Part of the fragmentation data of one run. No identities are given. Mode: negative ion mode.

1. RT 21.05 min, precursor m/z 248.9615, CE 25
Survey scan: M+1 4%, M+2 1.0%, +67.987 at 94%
BEGIN PEAKS
(112.9850 100)
END PEAKS

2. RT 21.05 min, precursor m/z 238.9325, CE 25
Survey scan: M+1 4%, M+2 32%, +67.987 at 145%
BEGIN PEAKS
(102.9561 100)
(112.9850 9)
END PEAKS

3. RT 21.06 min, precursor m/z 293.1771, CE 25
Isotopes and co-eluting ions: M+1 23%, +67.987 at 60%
BEGIN PEAKS
(89.0237 88)
(92.9275 8)
(112.9852 11)
(119.9457 7)
(123.0297 5)
(147.8864 5)
(156.8957 8)
(157.0116 90)
(208.0655 9)
(215.2599 7)
(220.1478 16)
(221.1553 76)
(236.1062 100)
(250.9434 9)
(293.1791 71)
END PEAKS

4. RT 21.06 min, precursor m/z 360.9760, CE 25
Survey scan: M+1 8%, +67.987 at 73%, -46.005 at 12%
BEGIN PEAKS
(89.0235 24)
(112.9852 12)
(131.8987 4)
(157.0116 100)
(221.1550 17)
(236.1058 40)
(284.0335 4)
(293.1776 33)
END PEAKS

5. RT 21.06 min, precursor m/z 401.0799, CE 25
BEGIN PEAKS
(77.0923 3)
(94.9244 4)
(112.9850 100)
(129.9753 19)
(170.1176 3)
(173.7997 3)
(180.9728 17)
(197.0429 4)
(217.8757 4)
(248.9623 10)
(249.9081 3)
(313.1001 9)
(331.1112 19)
(357.0911 14)
END PEAKS

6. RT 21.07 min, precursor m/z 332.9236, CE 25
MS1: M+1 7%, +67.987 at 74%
BEGIN PEAKS
(112.9850 100)
(180.9734 8)
(265.1487 12)
END PEAKS

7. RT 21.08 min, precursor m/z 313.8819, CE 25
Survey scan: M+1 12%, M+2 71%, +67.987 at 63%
BEGIN PEAKS
(92.9269 11)
(112.9846 11)
(119.9464 100)
(129.9754 7)
(147.1730 5)
(201.9938 14)
(214.7815 11)
(214.8027 7)
(245.9847 6)
END PEAKS

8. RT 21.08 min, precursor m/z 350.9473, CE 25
BEGIN PEAKS
(89.0238 11)
(92.9279 9)
(98.9564 16)
(102.9562 25)
(114.9512 10)
(142.9461 16)
(146.9064 16)
(146.9658 54)
(146.9827 100)
(157.0116 20)
(214.9687 9)
(221.1549 11)
(236.1072 16)
(263.0326 10)
(283.2658 40)
(293.1801 11)
(307.0267 21)
(333.0036 34)
END PEAKS

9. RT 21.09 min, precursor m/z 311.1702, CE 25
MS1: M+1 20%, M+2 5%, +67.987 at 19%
BEGIN PEAKS
(92.9274 5)
(102.9557 2)
(104.9534 1)
(146.9610 2)
(174.9560 37)
(214.9388 2)
(242.9431 1)
(311.1698 100)
END PEAKS

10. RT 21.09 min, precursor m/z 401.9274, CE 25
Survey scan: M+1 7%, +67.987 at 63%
BEGIN PEAKS
(112.9849 12)
(129.9753 100)
(197.9628 6)
(214.9478 9)
(281.2944 3)
(301.9045 4)
(330.7169 3)
(332.1145 4)
END PEAKS

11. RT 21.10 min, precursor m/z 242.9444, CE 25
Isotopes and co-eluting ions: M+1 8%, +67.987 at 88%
BEGIN PEAKS
(122.8942 5)
(146.9608 25)
(174.9560 100)
END PEAKS

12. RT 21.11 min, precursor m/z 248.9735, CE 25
BEGIN PEAKS
(112.9850 100)
(248.9741 44)
END PEAKS

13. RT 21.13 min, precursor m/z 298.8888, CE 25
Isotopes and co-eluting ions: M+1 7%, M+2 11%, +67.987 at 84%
BEGIN PEAKS
(94.9243 100)
(102.9560 28)
(104.9530 31)
(162.9118 4)
(163.1648 3)
(230.9000 4)
(252.9973 6)
(271.0071 6)
END PEAKS

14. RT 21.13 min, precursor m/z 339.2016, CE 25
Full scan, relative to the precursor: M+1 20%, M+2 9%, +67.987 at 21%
BEGIN PEAKS
(102.9560 2)
(112.9848 4)
(119.9465 5)
(158.9288 2)
(159.9468 2)
(202.9205 2)
(203.9364 5)
(222.8491 2)
(288.9394 2)
(339.2011 100)
END PEAKS

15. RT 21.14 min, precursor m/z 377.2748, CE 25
BEGIN PEAKS
(102.9561 5)
(104.9532 100)
(112.9850 25)
(121.9442 3)
(157.0119 9)
(172.9409 16)
(174.0027 6)
(217.8709 4)
(240.9288 15)
END PEAKS

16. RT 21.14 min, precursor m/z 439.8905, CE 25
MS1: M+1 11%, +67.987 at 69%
BEGIN PEAKS
(112.9853 18)
(119.9459 9)
(215.8418 7)
(235.9269 100)
(235.9520 3)
(242.2223 5)
(407.7011 4)
END PEAKS

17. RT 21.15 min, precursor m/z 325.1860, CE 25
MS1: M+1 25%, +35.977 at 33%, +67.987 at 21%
BEGIN PEAKS
(92.9269 1)
(102.9560 4)
(104.9532 12)
(108.8426 1)
(112.9846 3)
(121.9436 6)
(129.9749 2)
(144.9037 3)
(145.1401 1)
(189.0081 4)
(213.8304 5)
(227.7990 1)
(250.9421 2)
(301.9058 2)
(325.1856 100)
END PEAKS

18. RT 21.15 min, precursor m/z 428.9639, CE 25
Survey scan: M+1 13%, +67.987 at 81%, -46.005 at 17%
BEGIN PEAKS
(89.0235 23)
(112.9850 22)
(157.0116 100)
(217.8782 7)
(224.9997 10)
END PEAKS

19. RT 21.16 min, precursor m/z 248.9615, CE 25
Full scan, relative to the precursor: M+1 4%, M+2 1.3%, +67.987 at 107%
BEGIN PEAKS
(112.9850 100)
END PEAKS

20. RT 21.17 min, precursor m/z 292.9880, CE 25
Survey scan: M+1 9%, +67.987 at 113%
BEGIN PEAKS
(89.0237 100)
(112.9851 18)
(157.0117 98)
(221.1550 31)
(236.1055 43)
END PEAKS

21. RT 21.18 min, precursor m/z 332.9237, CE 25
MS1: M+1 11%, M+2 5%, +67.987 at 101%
BEGIN PEAKS
(112.9850 100)
(180.9729 7)
(265.1493 5)
END PEAKS

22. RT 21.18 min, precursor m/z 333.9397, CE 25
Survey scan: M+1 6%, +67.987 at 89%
BEGIN PEAKS
(112.9850 8)
(113.9883 3)
(129.9753 100)
END PEAKS

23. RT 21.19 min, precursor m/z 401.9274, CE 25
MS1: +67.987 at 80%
BEGIN PEAKS
(112.9848 16)
(113.9887 5)
(129.9753 100)
(197.9628 7)
END PEAKS

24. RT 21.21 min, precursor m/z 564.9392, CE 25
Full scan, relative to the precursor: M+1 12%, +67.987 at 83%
BEGIN PEAKS
(89.0234 10)
(112.9850 37)
(157.0115 100)
(180.9734 11)
(217.8788 6)
(224.9992 22)
(248.9609 12)
(276.9095 6)
(292.9887 30)
(360.9808 6)
(361.1628 11)
(369.3028 6)
END PEAKS

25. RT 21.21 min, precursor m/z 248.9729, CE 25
BEGIN PEAKS
(112.9849 100)
(248.9740 24)
END PEAKS

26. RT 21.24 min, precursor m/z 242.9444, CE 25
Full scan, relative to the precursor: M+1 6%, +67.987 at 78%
BEGIN PEAKS
(146.9608 25)
(174.9560 100)
END PEAKS

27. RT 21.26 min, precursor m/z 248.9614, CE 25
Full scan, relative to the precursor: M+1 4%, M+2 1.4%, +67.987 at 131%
BEGIN PEAKS
(112.9850 100)
END PEAKS

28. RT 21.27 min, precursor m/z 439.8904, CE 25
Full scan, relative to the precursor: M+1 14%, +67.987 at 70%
BEGIN PEAKS
(103.9197 5)
(112.9850 19)
(145.9300 4)
(235.9267 100)
END PEAKS

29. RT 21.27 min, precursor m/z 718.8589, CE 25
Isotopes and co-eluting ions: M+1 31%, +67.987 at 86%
BEGIN PEAKS
(102.9560 4)
(112.9852 21)
(158.9771 3)
(174.9560 54)
(180.9733 4)
(226.9659 3)
(242.9441 100)
(248.9615 6)
(310.9320 44)
(378.9209 22)
END PEAKS

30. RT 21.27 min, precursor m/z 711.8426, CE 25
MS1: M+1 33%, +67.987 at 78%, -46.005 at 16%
BEGIN PEAKS
(112.9850 100)
(113.0054 4)
(116.0772 4)
(129.9755 8)
(139.0097 4)
(180.9573 5)
(180.9726 31)
(235.9259 33)
(248.9611 47)
(303.9300 7)
(316.9474 14)
(371.9137 5)
END PEAKS

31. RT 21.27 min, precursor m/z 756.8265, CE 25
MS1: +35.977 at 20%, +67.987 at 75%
BEGIN PEAKS
(102.9563 21)
(112.9850 100)
(146.1355 6)
(156.9625 9)
(180.9727 27)
(212.9334 16)
(222.9612 9)
(248.9612 76)
(280.9213 49)
(290.9503 15)
(301.8982 11)
(301.9767 7)
(316.9489 32)
(348.9091 26)
(416.8973 36)
END PEAKS

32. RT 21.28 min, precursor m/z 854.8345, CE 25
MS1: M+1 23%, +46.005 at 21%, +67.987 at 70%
BEGIN PEAKS
(91.0136 6)
(112.9847 48)
(113.1529 7)
(117.0851 7)
(174.9558 46)
(180.9728 10)
(186.0520 6)
(226.9672 9)
(242.9441 100)
(248.9618 18)
(281.9429 6)
(310.9326 75)
(378.9203 67)
(446.9101 17)
(517.5369 7)
(824.7098 7)
END PEAKS

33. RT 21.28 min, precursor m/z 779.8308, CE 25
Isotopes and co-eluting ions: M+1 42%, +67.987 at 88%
BEGIN PEAKS
(112.9850 100)
(174.9555 7)
(180.9734 22)
(232.2665 6)
(235.9266 18)
(248.9613 55)
(316.9500 24)
(354.9288 6)
(452.3971 5)
END PEAKS

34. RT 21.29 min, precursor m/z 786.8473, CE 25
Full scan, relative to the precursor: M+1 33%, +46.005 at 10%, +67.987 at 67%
BEGIN PEAKS
(76.9910 4)
(102.9557 4)
(112.9850 32)
(158.9772 4)
(174.9558 50)
(180.9731 6)
(226.9655 8)
(242.9442 100)
(248.9618 10)
(269.8094 4)
(294.9565 4)
(310.9320 56)
(316.9524 4)
(378.9207 39)
(437.6969 4)
(446.9075 6)
(732.9631 5)
END PEAKS

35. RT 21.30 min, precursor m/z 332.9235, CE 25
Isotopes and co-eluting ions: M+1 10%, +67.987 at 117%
BEGIN PEAKS
(112.9850 100)
(180.9727 7)
END PEAKS

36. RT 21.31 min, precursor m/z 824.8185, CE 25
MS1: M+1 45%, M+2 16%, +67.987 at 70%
BEGIN PEAKS
(99.9247 7)
(102.9562 15)
(112.9850 100)
(129.9753 7)
(180.9735 27)
(206.8718 7)
(248.9610 68)
(250.2057 8)
(280.9219 45)
(290.9500 13)
(301.9510 13)
(316.9495 44)
(348.9097 28)
(384.9367 13)
(400.9202 10)
(416.8969 38)
(484.8852 12)
END PEAKS

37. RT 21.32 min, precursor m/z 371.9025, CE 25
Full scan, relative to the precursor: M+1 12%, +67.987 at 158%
BEGIN PEAKS
(87.9245 7)
(103.9196 19)
(111.0195 6)
(123.9461 6)
(145.9305 10)
(148.9088 6)
(149.8759 7)
(209.9557 7)
(235.9267 100)
END PEAKS

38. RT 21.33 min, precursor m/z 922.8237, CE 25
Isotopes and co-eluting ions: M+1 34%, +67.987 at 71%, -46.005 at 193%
BEGIN PEAKS
(76.0744 8)
(102.9562 13)
(112.9848 74)
(129.9761 10)
(174.9559 37)
(175.8588 8)
(180.9736 21)
(242.9444 100)
(248.9626 24)
(301.9066 17)
(310.9322 62)
(316.9526 10)
(378.9193 81)
(418.0570 8)
(446.9067 26)
(514.8946 15)
END PEAKS

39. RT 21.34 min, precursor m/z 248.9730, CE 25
BEGIN PEAKS
(112.9850 100)
(248.9741 30)
END PEAKS

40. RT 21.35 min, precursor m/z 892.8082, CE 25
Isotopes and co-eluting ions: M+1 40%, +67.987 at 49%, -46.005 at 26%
BEGIN PEAKS
(102.9558 9)
(106.1030 9)
(112.9849 100)
(129.9753 10)
(180.9729 28)
(248.9603 68)
(265.8597 9)
(280.9222 28)
(290.9491 14)
(316.9483 41)
(332.9389 9)
(348.9091 17)
(384.9380 24)
(416.8976 45)
(430.6512 10)
(484.8850 20)
(881.7046 9)
END PEAKS

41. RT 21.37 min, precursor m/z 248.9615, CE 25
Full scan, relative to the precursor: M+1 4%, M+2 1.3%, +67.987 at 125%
BEGIN PEAKS
(112.9850 100)
END PEAKS

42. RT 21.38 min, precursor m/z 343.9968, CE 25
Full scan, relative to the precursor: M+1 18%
BEGIN PEAKS
(103.9195 12)
(104.9269 7)
(124.8378 3)
(148.9129 3)
(178.1586 3)
(227.9842 8)
(245.9949 5)
(256.0158 28)
(300.0063 68)
(301.9057 7)
(343.9961 100)
END PEAKS

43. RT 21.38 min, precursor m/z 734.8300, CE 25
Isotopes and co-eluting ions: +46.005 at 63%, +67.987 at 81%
BEGIN PEAKS
(102.9564 10)
(112.9851 51)
(174.9560 67)
(180.9746 9)
(217.8689 9)
(242.9443 100)
(248.9617 17)
(258.9325 11)
(310.9329 43)
(326.9216 37)
(378.9205 28)
(394.9076 30)
(462.8982 10)
END PEAKS

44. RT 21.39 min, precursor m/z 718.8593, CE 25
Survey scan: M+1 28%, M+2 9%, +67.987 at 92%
BEGIN PEAKS
(112.9848 18)
(122.8835 3)
(129.9753 4)
(158.9776 6)
(174.9561 58)
(226.9667 8)
(242.9443 100)
(248.9611 5)
(274.8700 3)
(294.9534 4)
(310.9322 50)
(362.9437 4)
(378.8715 4)
(378.9203 26)
END PEAKS

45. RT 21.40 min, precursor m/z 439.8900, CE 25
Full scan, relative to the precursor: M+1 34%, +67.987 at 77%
BEGIN PEAKS
(103.9195 4)
(110.1086 3)
(112.9847 19)
(145.9304 4)
(214.2423 6)
(235.9268 100)
(284.8617 4)
END PEAKS

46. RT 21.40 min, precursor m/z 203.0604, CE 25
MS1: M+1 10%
BEGIN PEAKS
(114.9378 9)
(115.9199 4)
(118.9656 11)
(156.9991 6)
(158.9974 6)
(160.8922 6)
(161.0130 100)
(175.0658 3)
(201.0450 5)
(203.0606 28)
END PEAKS

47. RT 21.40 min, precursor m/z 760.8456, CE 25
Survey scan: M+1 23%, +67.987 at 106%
BEGIN PEAKS
(80.9915 8)
(112.9850 55)
(120.1282 8)
(129.9762 11)
(216.9448 28)
(226.9671 10)
(248.9606 12)
(257.8730 8)
(284.9326 100)
(336.9451 9)
(352.9201 88)
(420.9091 31)
(426.3430 9)
(488.9042 8)
(524.3213 8)
(607.3369 9)
END PEAKS

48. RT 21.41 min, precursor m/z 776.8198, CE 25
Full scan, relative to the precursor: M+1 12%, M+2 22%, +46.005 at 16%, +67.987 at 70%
BEGIN PEAKS
(92.9259 16)
(112.9848 91)
(156.9884 17)
(169.1797 19)
(174.9567 36)
(216.9424 22)
(232.9151 41)
(242.9439 60)
(248.9586 23)
(284.9313 100)
(300.9028 52)
(301.9487 27)
(310.9331 24)
(352.9212 87)
(368.8953 53)
(420.9097 34)
(501.1989 16)
(695.9960 21)
END PEAKS

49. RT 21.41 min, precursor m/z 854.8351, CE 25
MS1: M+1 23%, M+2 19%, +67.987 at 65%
BEGIN PEAKS
(111.8570 8)
(112.9850 61)
(174.9559 42)
(242.9443 100)
(294.9562 13)
(310.9320 73)
(378.9203 75)
(446.9046 18)
(625.8622 10)
(787.9425 9)
END PEAKS

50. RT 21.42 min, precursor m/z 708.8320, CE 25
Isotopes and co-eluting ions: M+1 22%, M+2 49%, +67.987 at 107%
BEGIN PEAKS
(102.9560 14)
(112.9850 79)
(164.9274 31)
(174.9559 55)
(204.0089 13)
(216.9453 39)
(232.9150 60)
(238.9331 14)
(242.9434 62)
(248.9617 25)
(261.8760 14)
(280.0666 13)
(284.9322 100)
(300.9049 45)
(352.9187 57)
(368.8962 49)
(436.8798 15)
(646.9048 15)
END PEAKS

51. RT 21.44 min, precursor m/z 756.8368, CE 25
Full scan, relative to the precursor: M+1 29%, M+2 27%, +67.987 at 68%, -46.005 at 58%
BEGIN PEAKS
(102.9558 9)
(112.9850 100)
(180.9730 25)
(248.9624 56)
(280.9202 43)
(290.9505 16)
(301.9508 15)
(304.9569 8)
(316.9494 23)
(348.9074 44)
(400.9265 14)
(416.8948 55)
(484.8889 20)
(516.7869 9)
(525.7710 11)
END PEAKS

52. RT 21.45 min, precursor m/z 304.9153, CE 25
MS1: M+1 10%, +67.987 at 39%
BEGIN PEAKS
(146.9610 15)
(174.9560 100)
(304.9147 3)
END PEAKS

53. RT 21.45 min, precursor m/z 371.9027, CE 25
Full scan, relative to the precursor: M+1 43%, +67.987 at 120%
BEGIN PEAKS
(82.1458 13)
(99.4694 10)
(103.9196 18)
(135.3341 10)
(145.3797 10)
(235.9270 100)
(254.8962 10)
(347.5870 11)
END PEAKS

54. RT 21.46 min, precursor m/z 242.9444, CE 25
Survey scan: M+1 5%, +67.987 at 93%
BEGIN PEAKS
(146.9608 24)
(174.9559 100)
END PEAKS

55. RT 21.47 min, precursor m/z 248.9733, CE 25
BEGIN PEAKS
(112.9849 100)
(180.9116 4)
(248.9741 39)
END PEAKS

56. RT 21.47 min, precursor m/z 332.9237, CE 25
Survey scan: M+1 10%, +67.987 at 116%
BEGIN PEAKS
(112.9850 100)
(180.9730 7)
END PEAKS

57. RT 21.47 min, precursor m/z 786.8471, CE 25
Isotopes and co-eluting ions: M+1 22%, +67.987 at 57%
BEGIN PEAKS
(102.9560 8)
(112.9850 36)
(124.0963 6)
(174.9560 50)
(226.9671 10)
(242.9441 100)
(310.9325 58)
(378.9192 40)
(446.8423 9)
(446.9068 11)
(644.5291 6)
END PEAKS

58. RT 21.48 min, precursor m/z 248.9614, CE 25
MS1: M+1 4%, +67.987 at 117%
BEGIN PEAKS
(112.9849 100)
(180.9115 5)
END PEAKS

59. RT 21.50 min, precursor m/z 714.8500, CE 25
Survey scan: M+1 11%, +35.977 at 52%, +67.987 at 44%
BEGIN PEAKS
(77.8996 11)
(102.9559 60)
(112.9850 100)
(170.9443 26)
(173.2006 10)
(180.9736 29)
(222.9609 31)
(238.9328 83)
(248.9608 32)
(264.9479 11)
(290.9503 53)
(301.9008 20)
(306.9209 56)
(338.8425 14)
(358.9405 13)
(374.8461 13)
(374.9101 19)
(464.1350 12)
END PEAKS

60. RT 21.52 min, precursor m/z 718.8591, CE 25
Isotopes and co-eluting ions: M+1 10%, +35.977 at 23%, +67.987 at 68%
BEGIN PEAKS
(112.9848 27)
(129.9752 6)
(174.9559 57)
(180.9710 4)
(226.9651 8)
(242.9438 100)
(294.9544 6)
(310.9328 44)
(378.8671 8)
(378.9202 27)
(419.0219 6)
(446.8482 7)
(514.8400 4)
(565.3509 4)
END PEAKS

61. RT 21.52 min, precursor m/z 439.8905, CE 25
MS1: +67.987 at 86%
BEGIN PEAKS
(112.9849 15)
(141.0279 5)
(145.9315 6)
(214.1226 11)
(214.1456 9)
(235.9270 100)
(422.3956 5)
(434.8618 5)
END PEAKS

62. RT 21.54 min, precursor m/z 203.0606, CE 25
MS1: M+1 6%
BEGIN PEAKS
(114.9377 5)
(118.9658 10)
(156.9987 6)
(158.9976 5)
(161.0130 100)
(203.0605 28)
END PEAKS

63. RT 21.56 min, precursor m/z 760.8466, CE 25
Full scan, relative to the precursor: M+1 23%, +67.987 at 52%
BEGIN PEAKS
(87.9680 12)
(102.9559 14)
(112.9847 67)
(174.9568 20)
(205.9895 12)
(216.9447 30)
(284.9320 100)
(352.9197 82)
(420.8465 18)
(420.9078 19)
END PEAKS

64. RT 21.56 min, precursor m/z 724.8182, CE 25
BEGIN PEAKS
(102.9563 7)
(112.9848 100)
(174.9554 8)
(180.9731 39)
(239.9873 8)
(248.9025 8)
(248.9611 96)
(285.3222 7)
(316.8893 40)
(316.9496 50)
(368.8939 9)
(384.8778 49)
(384.9332 16)
(452.8655 26)
(520.8564 11)
(539.3014 8)
END PEAKS

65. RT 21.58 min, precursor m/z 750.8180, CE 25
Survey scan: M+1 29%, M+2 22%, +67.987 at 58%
BEGIN PEAKS
(112.9848 100)
(174.9551 21)
(188.9055 15)
(242.9450 21)
(258.9331 23)
(274.9045 35)
(326.9219 16)
(342.8941 37)
(410.8798 51)
(429.8325 17)
(478.8735 34)
(548.4009 19)
(723.1044 19)
END PEAKS

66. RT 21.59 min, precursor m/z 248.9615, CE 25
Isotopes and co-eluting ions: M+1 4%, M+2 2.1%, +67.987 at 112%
BEGIN PEAKS
(112.9849 100)
(180.9117 21)
END PEAKS

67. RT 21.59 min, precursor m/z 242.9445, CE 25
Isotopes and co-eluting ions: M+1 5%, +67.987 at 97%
BEGIN PEAKS
(146.9608 26)
(174.9559 100)
END PEAKS

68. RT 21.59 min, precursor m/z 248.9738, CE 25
BEGIN PEAKS
(112.9850 100)
(180.9120 22)
(248.9741 53)
END PEAKS

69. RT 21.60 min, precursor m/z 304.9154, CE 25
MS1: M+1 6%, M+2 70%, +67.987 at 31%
BEGIN PEAKS
(146.9608 16)
(174.9559 100)
(304.9144 4)
END PEAKS

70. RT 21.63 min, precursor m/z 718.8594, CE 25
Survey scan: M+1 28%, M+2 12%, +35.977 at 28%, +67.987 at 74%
BEGIN PEAKS
(112.9851 47)
(117.8606 7)
(174.9559 63)
(226.9680 8)
(242.9442 100)
(306.0110 8)
(310.9314 48)
(355.3629 8)
(378.8612 29)
(378.9212 25)
(446.8487 23)
(514.8358 11)
END PEAKS

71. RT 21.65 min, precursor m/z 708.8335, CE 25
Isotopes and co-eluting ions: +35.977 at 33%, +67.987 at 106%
BEGIN PEAKS
(112.9850 100)
(174.9549 23)
(217.8783 18)
(232.9157 33)
(242.9442 22)
(275.8976 18)
(284.9335 52)
(300.9080 37)
(304.0945 17)
(352.9219 36)
(368.8963 51)
(436.8850 20)
END PEAKS

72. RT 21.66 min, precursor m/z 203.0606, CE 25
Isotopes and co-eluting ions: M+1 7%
BEGIN PEAKS
(114.9380 5)
(118.9657 10)
(156.9990 8)
(158.9973 4)
(161.0130 100)
(203.0603 26)
END PEAKS

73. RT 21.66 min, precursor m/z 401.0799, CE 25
BEGIN PEAKS
(112.9850 100)
(158.1223 4)
(180.9731 16)
(248.9002 22)
(248.9615 9)
(253.1747 4)
(264.8751 7)
(264.9397 16)
(267.7401 5)
(307.0252 9)
(313.0978 19)
(331.1107 25)
(333.0043 12)
(357.0894 26)
(370.1661 4)
END PEAKS

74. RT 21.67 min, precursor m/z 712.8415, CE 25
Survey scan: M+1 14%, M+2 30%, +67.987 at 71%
BEGIN PEAKS
(112.9851 25)
(174.9555 12)
(240.9365 6)
(304.9151 100)
(372.9070 24)
(440.8285 7)
(456.0267 6)
(508.8217 7)
(522.9197 6)
END PEAKS

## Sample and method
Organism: Homo sapiens
MS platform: ABI Sciex 6600 TripleTOF
Preparation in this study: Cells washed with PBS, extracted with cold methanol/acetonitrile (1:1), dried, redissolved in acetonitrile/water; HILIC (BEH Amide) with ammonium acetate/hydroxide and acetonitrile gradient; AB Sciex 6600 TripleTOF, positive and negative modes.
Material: Cultured cells
Genotype: circLARP2 knockout
Strain: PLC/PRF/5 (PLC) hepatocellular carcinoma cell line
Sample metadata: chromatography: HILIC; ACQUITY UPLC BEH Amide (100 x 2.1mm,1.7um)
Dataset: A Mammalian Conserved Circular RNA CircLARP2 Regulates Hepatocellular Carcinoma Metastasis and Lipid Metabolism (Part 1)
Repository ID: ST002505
